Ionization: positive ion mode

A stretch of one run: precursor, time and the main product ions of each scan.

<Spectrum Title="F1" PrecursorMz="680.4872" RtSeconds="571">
<masses>117.089 125.130 139.086 142.122 173.070 186.113 212.088 283.264 293.199 331.225 343.229 343.777 447.271 567.878 622.393 655.625 662.451 677.205 677.470 677.677 678.456 678.968</masses>
<heights>84 48 54 54 50 64 48 55 46 62 48 48 52 50 55 50 48 59 100 54 50 75</heights>
</Spectrum>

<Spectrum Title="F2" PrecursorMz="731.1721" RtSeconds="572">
<masses>101.099 117.089 138.109 157.132 215.156 224.157 244.167 267.862 270.192 487.296 505.330 531.365 656.214 667.444 704.990 705.524 727.005 727.504 729.173 729.518 729.599 731.163</masses>
<heights>11 16 10 18 13 10 11 10 12 13 11 11 11 16 13 13 29 65 22 24 18 100</heights>
</Spectrum>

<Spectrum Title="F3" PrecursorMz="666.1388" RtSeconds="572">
<masses>87.042 108.084 137.104 190.903 195.806 244.163 286.856 339.134 340.996 344.913 371.249 389.270 495.274 496.821 505.325 564.394 627.283 662.060 663.121 663.457 663.922 664.464</masses>
<heights>100 62 44 47 73 46 40 32 38 31 37 33 45 45 66 41 57 38 36 64 32 54</heights>
</Spectrum>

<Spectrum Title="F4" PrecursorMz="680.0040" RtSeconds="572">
<masses>81.029 108.087 115.087 117.094 157.101 243.112 248.173 283.260 344.220 408.770 419.217 604.427 615.635 644.899 655.942 676.463 676.960 677.226 677.448 677.498 678.362 679.997</masses>
<heights>51 47 49 40 45 44 37 100 41 55 68 37 44 43 53 43 64 56 45 48 39 97</heights>
</Spectrum>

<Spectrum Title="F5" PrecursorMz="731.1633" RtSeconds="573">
<masses>81.030 108.085 157.123 195.805 205.083 273.201 290.681 292.161 304.153 315.869 492.330 508.338 612.445 704.994 705.482 727.503 728.140 728.233 729.008 729.510 729.577 731.165</masses>
<heights>14 11 12 11 17 13 11 10 10 10 12 10 10 12 16 21 27 10 22 15 22 100</heights>
</Spectrum>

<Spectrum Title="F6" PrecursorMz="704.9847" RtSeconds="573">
<masses>117.090 194.992 257.835 281.153 282.292 283.318 301.071 339.236 453.298 553.370 587.414 637.424 649.321 660.932 676.596 682.471 701.475 701.824 702.015 702.145 703.143 704.986</masses>
<heights>32 15 17 13 15 17 16 14 21 15 15 16 14 14 15 24 24 20 34 22 15 100</heights>
</Spectrum>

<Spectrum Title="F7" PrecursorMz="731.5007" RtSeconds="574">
<masses>81.031 154.096 166.129 219.139 232.120 233.180 238.112 351.916 359.222 380.254 410.150 467.687 533.379 579.374 648.801 658.748 727.501 728.014 728.986 729.178 729.300 729.521</masses>
<heights>53 42 51 44 41 45 41 48 51 48 47 47 42 41 47 47 100 49 59 84 78 63</heights>
</Spectrum>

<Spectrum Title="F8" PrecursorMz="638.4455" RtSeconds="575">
<masses>137.110 138.908 168.909 172.099 173.079 178.001 203.050 213.196 267.120 268.826 284.121 367.251 426.237 441.328 450.927 545.499 603.508 633.632 635.689 636.455 636.519 638.449</masses>
<heights>6 5 5 7 7 6 9 6 7 5 6 5 7 7 7 6 9 5 11 16 10 100</heights>
</Spectrum>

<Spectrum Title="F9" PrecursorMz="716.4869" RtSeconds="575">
<masses>89.058 117.090 139.107 143.100 175.136 223.143 301.878 333.197 406.247 416.277 421.346 463.363 632.946 683.974 702.703 713.386 713.576 713.977 714.259 714.516 714.558 716.490</masses>
<heights>6 13 6 9 11 6 9 7 7 8 8 6 8 9 12 8 8 8 8 8 13 100</heights>
</Spectrum>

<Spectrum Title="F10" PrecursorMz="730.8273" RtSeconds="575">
<masses>116.074 117.092 167.071 215.151 234.842 348.224 399.266 409.762 469.321 519.331 538.348 621.452 688.104 723.917 725.614 727.012 727.156 727.513 728.004 729.154 729.255 730.824</masses>
<heights>7 8 8 14 8 11 9 8 9 14 9 10 8 11 8 21 10 26 10 8 14 100</heights>
</Spectrum>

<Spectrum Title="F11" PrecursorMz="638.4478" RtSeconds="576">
<masses>109.099 174.087 183.060 206.118 236.232 250.234 263.119 269.150 283.266 284.268 308.827 323.227 345.169 376.079 415.336 569.416 635.294 635.966 636.160 636.438 636.771 638.449</masses>
<heights>4 4 4 4 3 3 3 4 3 5 4 4 4 4 4 3 4 7 3 5 4 100</heights>
</Spectrum>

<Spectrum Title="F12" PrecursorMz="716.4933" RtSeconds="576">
<masses>101.076 115.072 117.080 137.057 173.069 200.124 295.788 349.188 381.245 389.240 463.308 478.257 489.322 503.344 558.944 679.457 682.800 686.446 711.386 714.506 714.838 716.488</masses>
<heights>18 13 19 17 13 14 18 15 13 15 16 14 14 14 14 21 15 14 14 26 22 100</heights>
</Spectrum>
